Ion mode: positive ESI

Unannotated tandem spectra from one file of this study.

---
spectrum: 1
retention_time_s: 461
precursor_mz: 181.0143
mzs: [116.9718,139.9878]
intensities: [100,50]

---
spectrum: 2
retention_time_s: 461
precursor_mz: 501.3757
mzs: [501.3757]
intensities: [100]

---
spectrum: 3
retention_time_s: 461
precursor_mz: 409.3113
mzs: [251.1811,81.0185,250.1776,237.1655,236.1620]
intensities: [100,86,71,57,47]

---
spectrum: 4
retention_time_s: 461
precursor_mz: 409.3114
mzs: [251.1811]
intensities: [100]

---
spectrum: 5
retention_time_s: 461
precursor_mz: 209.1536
mzs: [209.1537]
intensities: [100]

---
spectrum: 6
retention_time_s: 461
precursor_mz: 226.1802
mzs: [226.1802,221.1751]
intensities: [100,12]

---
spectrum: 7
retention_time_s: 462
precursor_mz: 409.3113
mzs: [251.1810,81.0185,250.1776,237.1654,236.1621,267.1761]
intensities: [100,79,73,61,50,38]

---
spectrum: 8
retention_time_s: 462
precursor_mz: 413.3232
mzs: [413.3232,411.3254]
intensities: [100,9]

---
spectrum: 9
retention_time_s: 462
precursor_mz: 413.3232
mzs: [413.3235]
intensities: [100]

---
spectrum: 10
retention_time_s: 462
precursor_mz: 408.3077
mzs: [408.3077,226.1799,228.1956,250.1775,244.1905,227.1832,221.1749,229.1991,251.1806]
intensities: [100,50,23,15,8,7,4,3,2]

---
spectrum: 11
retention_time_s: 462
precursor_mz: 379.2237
mzs: [379.2237]
intensities: [100]

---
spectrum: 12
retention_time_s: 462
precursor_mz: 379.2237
mzs: [243.0990,379.2235]
intensities: [100,68]
